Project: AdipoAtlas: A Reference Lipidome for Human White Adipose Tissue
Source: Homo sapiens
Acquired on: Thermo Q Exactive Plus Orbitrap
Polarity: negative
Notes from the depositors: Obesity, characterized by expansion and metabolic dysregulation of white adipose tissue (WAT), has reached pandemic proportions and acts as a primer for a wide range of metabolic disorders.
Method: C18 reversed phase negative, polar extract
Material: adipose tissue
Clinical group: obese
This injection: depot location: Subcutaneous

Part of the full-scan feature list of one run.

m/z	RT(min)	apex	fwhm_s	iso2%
112.986	7.05	2.3e6	4	-
212.075	7.17	1.5e6	6	-
112.986	7.17	2.3e6	3	-
112.986	7.22	2.4e6	4	-
174.956	7.24	3.1e6	12	-
212.075	7.26	1.3e6	3	-
112.986	7.28	2.3e6	2	-
112.986	7.33	2.5e6	10	-
174.956	7.38	3.0e6	6	-
212.075	7.40	1.5e6	7	-
174.956	7.43	3.0e6	2	-
212.075	7.44	1.4e6	5	-
242.943	7.48	1.2e6	20	-
174.956	7.49	3.1e6	8	-
112.986	7.55	2.5e6	10	-
212.075	7.58	1.4e6	6	-
112.986	7.66	2.5e6	8	-
212.075	7.68	1.4e6	9	-
174.956	7.72	3.1e6	7	-
174.956	7.81	3.2e6	5	-
132.868	7.82	1.8e6	4	-
174.956	7.87	3.1e6	3	-
212.075	7.90	1.4e6	7	-
174.956	7.94	3.0e6	6	-
132.868	8.07	1.8e6	11	-
212.075	8.07	1.4e6	7	-
174.956	8.15	3.1e6	6	-
112.986	8.15	2.7e6	4	-
174.956	8.24	3.0e6	3	-
132.868	8.26	1.9e6	10	-
303.233	8.27	1.6e6	9	2
212.075	8.27	1.4e6	6	-
212.075	8.33	1.3e6	3	-
112.986	8.36	2.7e6	10	-
242.943	8.36	1.2e6	22	-
174.956	8.38	3.0e6	8	-
112.986	8.45	2.6e6	11	-
132.868	8.45	1.8e6	4	-
212.075	8.47	1.4e6	8	-
212.075	8.50	1.4e6	5	-
112.986	8.56	2.4e6	2	-
174.956	8.58	3.0e6	5	-
112.986	8.60	2.5e6	4	-
132.868	8.62	2.0e6	9	-
134.865	8.62	1.2e6	26	-
212.075	8.63	1.5e6	4	-
174.956	8.64	3.0e6	5	-
132.868	8.73	2.0e6	24	-
174.956	8.74	3.1e6	9	-
112.986	8.74	2.8e6	5	-
212.075	8.76	1.5e6	3	-
112.986	8.77	2.7e6	4	-
112.986	8.81	2.5e6	3	-
212.075	8.94	1.4e6	7	-
112.986	8.97	2.6e6	3	-
212.075	9.01	1.4e6	5	-
242.943	9.02	1.2e6	38	-
112.986	9.04	2.7e6	5	-
212.075	9.05	1.5e6	3	-
212.075	9.10	1.5e6	3	-
112.986	9.11	2.8e6	5	-
174.956	9.16	3.1e6	13	-
112.986	9.17	2.8e6	6	-
112.986	9.23	2.7e6	3	-
132.868	9.25	1.9e6	2	-
112.986	9.28	2.8e6	5	-
441.203	9.28	2.7e6	9	3
132.868	9.28	2.0e6	3	-
242.943	9.28	1.3e6	29	-
132.868	9.31	2.0e6	4	-
426.359	9.35	6.0e6	10	3
212.075	9.35	1.5e6	8	-
416.330	9.36	1.9e6	10	-
174.956	9.39	3.2e6	21	-
112.986	9.41	2.9e6	7	-
132.868	9.47	2.0e6	6	-
112.986	9.51	2.8e6	2	-
248.960	9.51	1.2e6	182	-
212.075	9.56	1.4e6	11	-
174.956	9.57	3.1e6	5	-
112.986	9.58	2.9e6	6	-
242.943	9.58	1.2e6	5	-
132.868	9.60	1.9e6	4	-
112.986	9.61	2.7e6	3	-
174.956	9.63	3.1e6	3	-
212.075	9.64	1.4e6	5	-
242.943	9.65	1.2e6	3	-
112.986	9.71	2.8e6	5	-
132.868	9.74	2.0e6	4	-
174.956	9.76	3.1e6	7	-
212.075	9.76	1.4e6	5	-
212.075	9.80	1.4e6	3	-
132.868	9.83	2.0e6	9	-
112.986	9.86	2.7e6	3	-
112.986	9.92	2.7e6	4	-
212.075	9.92	1.5e6	2	-
174.956	9.95	3.2e6	10	-
212.075	9.98	1.5e6	5	-
134.865	9.99	1.2e6	22	-
158.975	10.00	1.2e6	4	-
174.956	10.04	3.0e6	2	-
112.986	10.04	2.6e6	3	-
212.075	10.04	1.3e6	2	-
212.075	10.07	1.6e6	3	-
174.956	10.13	3.2e6	3	-
132.868	10.16	2.2e6	6	-
488.395	10.17	3.0e7	9	5
478.367	10.17	8.7e6	9	32
112.985	10.17	3.1e6	9	-
505.386	10.17	2.6e6	9	5
442.390	10.17	2.0e6	9	5
134.865	10.17	1.2e6	6	-
112.985	10.19	2.8e6	3	-
174.956	10.20	3.5e6	21	-
158.975	10.20	1.6e6	23	-
132.868	10.21	2.1e6	2	-
134.865	10.21	1.2e6	9	-
281.248	10.23	2.8e6	11	-
212.075	10.23	1.6e6	12	-
112.986	10.30	2.8e6	4	-
132.868	10.34	2.0e6	3	-
212.075	10.34	1.5e6	11	-
134.865	10.34	1.4e6	22	-
132.868	10.39	2.2e6	2	-
132.868	10.42	2.3e6	6	-
112.986	10.45	3.1e6	12	-
242.943	10.45	1.3e6	16	-
132.868	10.46	2.1e6	7	-
174.956	10.51	3.1e6	3	-
212.075	10.59	1.4e6	5	-
212.075	10.66	1.5e6	7	-
242.943	10.67	1.3e6	17	-
112.986	10.68	3.2e6	6	-
174.956	10.68	3.2e6	13	-
134.865	10.71	1.2e6	41	-
132.868	10.74	2.3e6	13	-
112.986	10.77	2.9e6	3	-
248.960	10.77	1.3e6	33	-
132.868	10.78	2.3e6	10	-
212.075	10.81	1.4e6	6	-
112.986	10.84	3.1e6	9	-
112.986	10.92	3.1e6	6	-
212.075	10.94	1.4e6	4	-
174.956	10.98	3.1e6	11	-
112.986	10.98	3.1e6	2	-
132.868	10.98	2.1e6	4	-
132.868	11.01	2.1e6	5	-
212.075	11.01	1.4e6	3	-
112.986	11.03	3.1e6	5	-
242.943	11.04	1.3e6	17	-
212.075	11.06	1.4e6	5	-
112.986	11.07	3.1e6	3	-
174.956	11.08	3.1e6	5	-
112.986	11.09	3.1e6	5	-
132.868	11.11	2.2e6	3	-
132.868	11.13	2.2e6	11	-
112.986	11.14	3.1e6	6	-
212.075	11.15	1.4e6	8	-
112.986	11.24	3.1e6	2	-
112.985	11.26	3.1e6	3	-
212.075	11.27	1.5e6	5	-
112.986	11.30	3.1e6	2	-
132.868	11.31	2.1e6	3	-
112.986	11.33	3.1e6	4	-
112.986	11.37	3.1e6	3	-
212.075	11.39	1.4e6	6	-
132.868	11.41	2.2e6	3	-
112.986	11.43	3.3e6	8	-
242.943	11.43	1.4e6	61	-
212.075	11.50	1.5e6	5	-
112.986	11.55	3.2e6	4	-
112.986	11.58	3.2e6	2	-
248.960	11.66	1.5e6	56	-
212.075	11.71	1.5e6	4	-
132.868	11.72	2.2e6	3	-
212.075	11.76	1.5e6	3	-
212.075	11.81	1.6e6	4	-
134.865	11.84	1.2e6	5	-
112.985	11.84	3.4e6	6	-
472.401	11.85	1.7e7	9	5
462.372	11.85	3.5e6	10	32
132.868	11.87	2.4e6	12	-
174.956	11.89	3.2e6	58	-
212.075	11.91	1.5e6	7	-
112.986	11.95	3.1e6	3	-
132.868	11.96	2.3e6	5	-
212.075	12.00	1.5e6	4	-
132.868	12.03	2.3e6	5	-
248.960	12.04	1.4e6	6	-
212.075	12.07	1.5e6	6	-
242.943	12.09	1.3e6	19	-
112.986	12.10	3.3e6	14	-
212.075	12.13	1.6e6	3	-
134.865	12.18	1.9e6	22	-
212.075	12.22	1.5e6	4	-
132.868	12.22	2.6e6	4	-
158.976	12.22	1.3e6	9	-
132.868	12.24	2.9e6	6	-
212.075	12.26	1.7e6	4	-
174.956	12.28	2.9e6	4	-
212.075	12.32	1.6e6	2	-
212.075	12.36	1.5e6	5	-
174.956	12.38	3.1e6	3	-
212.075	12.43	1.5e6	9	-
112.986	12.48	3.2e6	3	-
242.943	12.51	1.3e6	13	-
212.075	12.57	1.5e6	4	-
174.956	12.61	3.1e6	103	-
112.986	12.62	3.4e6	14	-
212.075	12.68	1.6e6	15	-
112.986	12.76	3.3e6	5	-
132.868	12.86	2.3e6	10	-
691.503	12.86	2.0e6	13	-
850.553	12.92	2.0e6	11	13
212.075	12.93	1.5e6	7	-
132.868	12.98	2.3e6	6	-
132.868	12.99	2.2e6	4	-
212.075	13.01	1.5e6	4	-
112.985	13.05	3.3e6	7	-
112.986	13.15	3.4e6	6	-
132.868	13.15	2.3e6	5	-
132.868	13.18	2.2e6	3	-
112.985	13.24	3.3e6	3	-
212.075	13.26	1.5e6	15	-
132.868	13.27	2.4e6	7	-
112.985	13.29	3.1e6	5	-
132.868	13.33	2.5e6	4	-
688.500	13.35	7.1e6	8	10
678.471	13.35	1.5e6	9	28
756.488	13.35	1.4e6	9	10
132.868	13.36	2.6e6	2	-
134.865	13.36	1.2e6	9	-
132.868	13.37	2.5e6	3	-
132.868	13.41	2.5e6	5	-
212.075	13.41	1.5e6	8	-
112.986	13.42	3.2e6	3	-
112.985	13.46	3.5e6	5	-
112.986	13.50	3.4e6	2	-
212.075	13.52	1.4e6	2	-
212.075	13.56	1.5e6	3	-
112.985	13.57	3.5e6	7	-
112.985	13.65	3.6e6	5	-
212.075	13.69	1.4e6	7	-
248.960	13.70	1.7e6	107	-
242.943	13.71	1.4e6	27	-
112.986	13.75	3.5e6	3	-
212.075	13.76	1.5e6	6	-
112.986	13.79	3.5e6	3	-
212.075	13.83	1.4e6	4	-
132.868	13.86	2.5e6	4	-
316.948	13.86	1.4e6	151	-
134.865	13.86	1.3e6	58	-
112.985	13.88	3.6e6	6	-
248.960	13.88	1.8e6	15	-
132.868	13.88	2.4e6	4	-
212.075	13.94	1.5e6	11	-
112.986	14.01	3.5e6	6	-
132.868	14.07	2.5e6	6	-
132.868	14.08	2.3e6	3	-
212.075	14.14	1.5e6	4	-
212.075	14.19	1.5e6	6	-
242.943	14.26	1.3e6	101	-
248.960	14.27	1.8e6	89	-
212.075	14.30	1.5e6	5	-
132.868	14.31	2.2e6	4	-
112.986	14.33	3.5e6	3	-
132.868	14.35	2.5e6	7	-
212.075	14.38	1.5e6	3	-
526.448	14.40	1.1e7	11	6
516.419	14.40	2.6e6	11	30
134.865	14.40	1.2e6	11	-
132.868	14.46	2.4e6	2	-
112.985	14.47	3.6e6	6	-
132.868	14.50	2.5e6	6	-
112.986	14.52	3.3e6	3	-
132.868	14.58	2.3e6	3	-
132.868	14.61	2.3e6	3	-
112.985	14.65	3.3e6	9	-
719.534	14.66	2.6e6	13	10
212.075	14.70	1.5e6	4	-
132.868	14.72	2.0e6	3	-
132.868	14.74	2.3e6	13	-
112.986	14.78	2.9e6	2	-
212.075	14.81	1.6e6	8	-
746.553	14.87	1.6e6	15	4
745.550	14.90	3.6e6	16	-
112.986	14.90	2.9e6	4	-
112.985	14.94	3.0e6	4	-
212.075	14.94	1.6e6	8	-
112.985	14.97	3.0e6	3	-
132.868	14.97	2.2e6	10	-
528.463	14.99	1.7e7	11	6
112.985	14.99	3.1e6	3	-
518.434	14.99	3.1e6	12	29
134.865	15.00	1.1e6	5	-
132.868	15.03	2.1e6	3	-
112.985	15.04	3.1e6	3	-
212.075	15.04	1.6e6	5	-
134.865	15.04	1.2e6	8	-
112.985	15.12	3.4e6	3	-
212.075	15.14	1.6e6	6	-
132.868	15.20	2.7e6	11	-
112.985	15.21	3.6e6	5	-
132.868	15.22	2.8e6	9	-
134.865	15.22	1.9e6	17	-
212.075	15.25	1.5e6	7	-
112.985	15.28	3.6e6	17	-
212.075	15.38	1.6e6	4	-
132.868	15.41	2.2e6	3	-
212.075	15.45	1.5e6	3	-
212.075	15.48	1.4e6	3	-
132.868	15.49	2.2e6	6	-
112.985	15.51	3.2e6	5	-
212.075	15.54	1.5e6	4	-
112.985	15.59	3.3e6	4	-
112.986	15.61	3.4e6	2	-
112.986	15.71	3.2e6	2	-
132.868	15.79	2.2e6	3	-
112.985	15.85	4.0e6	8	-
132.868	15.85	2.9e6	5	-
134.865	15.86	1.8e6	37	-
212.075	15.86	1.7e6	2	-
112.986	15.86	3.9e6	2	-
316.948	15.86	1.3e6	64	-
132.868	15.89	2.7e6	2	-
212.075	15.89	1.4e6	3	-
132.868	15.92	2.8e6	3	-
132.868	15.94	2.6e6	3	-
212.075	16.00	1.5e6	4	-
134.865	16.00	1.2e6	5	-
212.075	16.05	1.6e6	2	-
112.985	16.06	4.9e6	10	2
248.960	16.06	1.7e6	32	-
740.546	16.07	4.2e6	12	9
554.479	16.07	2.2e6	6	7
158.978	16.08	1.7e6	5	15
242.943	16.08	1.5e6	21	-
112.985	16.09	5.5e6	6	2
174.956	16.09	3.8e6	124	-
212.075	16.09	1.6e6	3	-
212.075	16.13	1.7e6	3	-
112.985	16.14	4.4e6	3	-
580.494	16.19	8.3e6	9	8
773.533	16.19	3.5e6	8	12
747.566	16.21	1.5e7	13	11
212.075	16.25	1.7e6	6	-
112.985	16.28	2.4e6	7	-
764.523	16.28	2.2e6	8	12
815.553	16.28	1.3e6	18	13
132.868	16.29	1.7e6	3	-
132.868	16.33	1.8e6	3	-
112.985	16.37	1.8e6	3	-
174.956	16.37	1.5e6	19	-
132.868	16.38	1.4e6	6	-
212.075	16.39	1.6e6	4	-
776.544	16.50	3.8e6	15	12
132.868	16.54	1.2e6	9	-
826.560	16.56	7.6e6	12	-
827.563	16.59	3.8e6	12	-
852.575	16.59	1.5e6	12	15
600.521	16.68	9.1e6	11	8
212.075	16.73	1.7e6	6	-
802.560	16.75	1.1e7	15	13
212.075	16.82	1.7e6	5	-
828.576	16.85	1.9e6	33	13
112.985	16.92	1.7e6	3	-
212.075	16.92	1.6e6	3	-
212.075	16.95	1.7e6	5	-
174.956	16.95	1.7e6	43	-
112.985	16.96	1.9e6	3	-
132.868	16.96	1.2e6	4	-
112.985	17.00	1.9e6	8	-
132.868	17.01	1.2e6	9	-
797.604	17.14	5.1e6	14	12
810.565	17.21	4.2e6	15	-
212.075	17.26	1.6e6	3	-
112.985	17.31	1.7e6	5	-
132.868	17.31	1.4e6	5	-
132.868	17.37	1.6e6	2	-
212.075	17.39	1.6e6	8	-
112.985	17.39	1.6e6	5	-
212.075	17.41	1.6e6	6	-
722.513	17.43	4.9e6	11	-
748.528	17.43	2.1e6	12	11
786.565	17.46	2.0e6	13	12
812.581	17.46	1.2e6	13	13
174.956	17.47	1.6e6	4	-
582.510	17.51	5.5e6	11	8
212.075	17.51	1.6e6	6	-
112.985	17.52	2.0e6	2	-
174.956	17.57	1.9e6	6	-
132.868	17.58	1.5e6	9	-
112.985	17.60	2.2e6	16	-
212.075	17.62	1.6e6	3	-
132.868	17.62	1.5e6	4	-
174.956	17.65	2.0e6	27	-
612.521	17.68	1.0e7	10	9
566.514	17.68	1.3e6	10	8
778.560	17.78	3.7e6	16	12
775.597	17.78	2.0e6	12	13
